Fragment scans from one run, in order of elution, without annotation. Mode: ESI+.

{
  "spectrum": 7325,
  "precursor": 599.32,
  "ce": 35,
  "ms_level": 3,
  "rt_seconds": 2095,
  "ms2": [[274.174, 7.1], [373.279, 3.1], [403.256, 6.5], [406.283, 11.9], [409.135, 10.4], [424.351, 37.2], [434.434, 3.8], [452.238, 59.6], [470.188, 14.4], [553.174, 16.2], [563.309, 18.9], [570.761, 3.7], [571.470, 7.8], [581.256, 100.0]]
}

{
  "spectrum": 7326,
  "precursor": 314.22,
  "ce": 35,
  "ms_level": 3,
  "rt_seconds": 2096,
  "ms2": [[169.119, 25.3], [197.006, 100.0], [296.184, 4.6]]
}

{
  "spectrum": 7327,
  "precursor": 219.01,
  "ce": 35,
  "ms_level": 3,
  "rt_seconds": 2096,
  "ms2": [[69.870, 3.4], [201.106, 100.0]]
}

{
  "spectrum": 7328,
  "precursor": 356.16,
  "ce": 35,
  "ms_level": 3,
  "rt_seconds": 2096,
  "ms2": [[199.048, 17.3], [227.066, 100.0], [243.301, 6.1], [328.225, 12.9], [338.148, 8.1]]
}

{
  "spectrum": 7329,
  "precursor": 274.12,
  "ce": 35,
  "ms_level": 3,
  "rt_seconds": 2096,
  "ms2": [[171.151, 10.4], [177.040, 12.7], [199.085, 100.0], [256.175, 22.9]]
}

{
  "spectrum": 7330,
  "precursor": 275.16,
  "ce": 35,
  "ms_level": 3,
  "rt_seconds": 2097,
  "ms2": [[172.044, 18.6], [177.042, 4.5], [178.154, 5.4], [199.217, 36.8], [200.071, 100.0], [257.202, 52.7]]
}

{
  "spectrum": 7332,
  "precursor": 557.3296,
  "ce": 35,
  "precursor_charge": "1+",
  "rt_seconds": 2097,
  "ms2": [[198.995, 6.8], [256.165, 3.8], [274.122, 100.0], [373.242, 9.4], [482.285, 5.1], [539.455, 6.7]]
}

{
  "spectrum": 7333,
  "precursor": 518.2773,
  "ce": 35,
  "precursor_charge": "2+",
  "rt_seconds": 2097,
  "ms2": [[426.298, 100.0], [639.420, 3.5], [851.584, 11.0]]
}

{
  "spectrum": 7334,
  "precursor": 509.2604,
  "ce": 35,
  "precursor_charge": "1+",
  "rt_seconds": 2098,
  "ms2": [[213.074, 7.2], [231.118, 27.6], [233.162, 4.7], [249.135, 29.5], [261.019, 18.7], [390.237, 57.4], [491.238, 100.0], [500.002, 3.1]]
}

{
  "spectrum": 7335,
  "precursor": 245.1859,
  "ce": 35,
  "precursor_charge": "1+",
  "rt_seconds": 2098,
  "ms2": [[85.970, 100.0], [132.046, 19.2], [199.072, 85.4], [216.869, 4.4], [227.031, 54.4]]
}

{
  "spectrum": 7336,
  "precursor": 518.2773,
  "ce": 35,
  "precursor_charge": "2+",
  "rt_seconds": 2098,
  "ms2": [[426.405, 100.0], [851.513, 10.6], [852.543, 3.3]]
}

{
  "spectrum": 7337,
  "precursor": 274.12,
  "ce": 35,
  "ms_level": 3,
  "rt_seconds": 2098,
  "ms2": [[171.089, 9.3], [177.011, 14.2], [199.056, 100.0], [256.141, 26.1]]
}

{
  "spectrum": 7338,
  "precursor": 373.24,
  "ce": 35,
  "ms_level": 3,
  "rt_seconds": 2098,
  "ms2": [[159.182, 8.2], [169.004, 13.4], [176.943, 8.3], [197.196, 20.6], [274.298, 43.2], [286.175, 10.2], [298.218, 24.2], [355.275, 100.0]]
}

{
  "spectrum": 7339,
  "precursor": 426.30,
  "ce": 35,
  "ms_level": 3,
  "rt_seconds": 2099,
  "ms2": [[156.009, 30.8], [199.208, 22.4], [227.094, 43.9], [248.096, 3.8], [249.112, 7.1], [267.124, 14.9], [284.168, 9.4], [356.223, 41.3], [397.257, 27.4], [403.462, 10.9], [408.550, 11.2], [417.468, 100.0]]
}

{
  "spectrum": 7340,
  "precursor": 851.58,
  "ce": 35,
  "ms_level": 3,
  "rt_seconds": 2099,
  "ms2": [[356.342, 14.1], [397.291, 29.8], [455.391, 31.7], [496.445, 12.5], [566.394, 15.5], [568.303, 53.8], [585.595, 14.7], [625.477, 14.6], [678.449, 23.1], [696.574, 100.0], [714.635, 22.2], [815.653, 19.7], [833.473, 70.2], [834.598, 24.2]]
}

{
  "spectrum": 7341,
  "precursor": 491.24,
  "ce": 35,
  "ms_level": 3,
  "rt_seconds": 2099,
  "ms2": [[169.042, 3.5], [213.140, 95.0], [231.074, 74.7], [233.109, 39.9], [261.070, 70.0], [344.068, 11.1], [354.250, 4.1], [362.113, 7.7], [372.225, 25.7], [390.137, 100.0], [406.296, 4.0], [473.306, 70.6], [474.533, 3.8]]
}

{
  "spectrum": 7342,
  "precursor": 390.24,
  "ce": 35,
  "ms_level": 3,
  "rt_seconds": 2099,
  "ms2": [[233.197, 30.5], [261.123, 100.0], [277.271, 3.3], [362.104, 5.9], [372.266, 3.6]]
}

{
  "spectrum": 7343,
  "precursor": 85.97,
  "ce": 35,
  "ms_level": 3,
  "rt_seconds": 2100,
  "ms2": [[60.740, 12.7], [68.565, 100.0]]
}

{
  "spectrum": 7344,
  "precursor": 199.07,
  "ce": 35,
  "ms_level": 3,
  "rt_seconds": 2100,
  "ms2": [[85.884, 100.0], [113.959, 5.4], [170.875, 7.0]]
}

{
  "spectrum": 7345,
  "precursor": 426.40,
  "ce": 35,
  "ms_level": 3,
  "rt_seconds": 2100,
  "ms2": [[156.042, 31.1], [199.060, 25.2], [227.065, 57.1], [228.245, 5.4], [249.122, 5.3], [266.013, 5.1], [267.126, 15.8], [284.184, 11.9], [356.165, 35.4], [397.347, 24.0], [403.512, 7.7], [408.800, 17.8], [417.546, 100.0], [418.522, 8.2]]
}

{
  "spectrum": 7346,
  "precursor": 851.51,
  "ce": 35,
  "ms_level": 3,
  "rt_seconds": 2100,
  "ms2": [[356.324, 9.2], [455.178, 36.7], [467.161, 14.8], [496.376, 9.9], [566.028, 23.4], [568.370, 48.2], [625.464, 19.0], [668.156, 10.4], [678.563, 22.9], [679.631, 13.0], [696.428, 100.0], [816.160, 8.3], [833.499, 61.4], [834.445, 26.1]]
}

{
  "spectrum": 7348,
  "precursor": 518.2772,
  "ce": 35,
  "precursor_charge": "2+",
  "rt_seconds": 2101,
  "ms2": [[426.307, 100.0], [851.486, 12.0]]
}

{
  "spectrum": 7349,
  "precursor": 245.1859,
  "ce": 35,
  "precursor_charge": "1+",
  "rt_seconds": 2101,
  "ms2": [[85.937, 100.0], [131.994, 16.2], [199.064, 66.9], [227.024, 52.0]]
}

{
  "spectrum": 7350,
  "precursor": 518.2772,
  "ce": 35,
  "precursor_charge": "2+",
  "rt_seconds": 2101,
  "ms2": [[426.399, 100.0], [851.471, 9.7]]
}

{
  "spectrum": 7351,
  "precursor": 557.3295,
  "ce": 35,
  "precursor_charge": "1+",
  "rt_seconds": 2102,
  "ms2": [[199.036, 7.0], [237.137, 3.3], [256.105, 3.3], [274.091, 100.0], [320.307, 3.1], [373.290, 7.9], [482.281, 6.0], [539.280, 12.4]]
}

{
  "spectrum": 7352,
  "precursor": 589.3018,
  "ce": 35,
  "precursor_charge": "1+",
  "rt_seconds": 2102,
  "ms2": [[168.931, 3.5], [318.238, 100.0], [389.198, 32.8], [422.222, 8.0], [440.176, 26.8], [457.242, 4.3], [553.311, 6.9], [570.327, 10.8], [571.325, 31.1]]
}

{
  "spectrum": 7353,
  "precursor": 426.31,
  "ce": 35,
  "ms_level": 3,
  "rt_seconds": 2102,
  "ms2": [[156.046, 27.5], [199.119, 21.0], [227.094, 39.9], [249.082, 6.0], [266.216, 4.9], [267.205, 8.0], [284.177, 12.0], [356.178, 40.8], [397.292, 29.2], [403.500, 7.3], [408.306, 4.8], [408.979, 3.2], [417.461, 100.0]]
}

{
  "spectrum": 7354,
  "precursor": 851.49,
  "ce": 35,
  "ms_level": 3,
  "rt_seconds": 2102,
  "ms2": [[397.360, 20.0], [427.307, 9.1], [455.361, 27.2], [566.455, 8.7], [568.355, 30.8], [607.459, 19.3], [625.319, 12.2], [678.572, 19.7], [696.371, 100.0], [714.600, 8.6], [805.580, 8.3], [815.500, 10.9], [833.533, 41.6], [834.434, 24.3]]
}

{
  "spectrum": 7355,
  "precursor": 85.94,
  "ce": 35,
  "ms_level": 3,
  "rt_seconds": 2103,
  "ms2": [[68.976, 100.0]]
}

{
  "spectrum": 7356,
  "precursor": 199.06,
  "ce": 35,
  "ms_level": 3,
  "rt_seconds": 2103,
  "ms2": [[85.874, 100.0], [114.074, 8.8], [170.896, 5.1]]
}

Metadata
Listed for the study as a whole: food metagenome, blank sample
Mass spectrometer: LTQ-FT (Thermo Fisher Scientific)
Sample: organism: food metagenome; food: Natto
Dataset: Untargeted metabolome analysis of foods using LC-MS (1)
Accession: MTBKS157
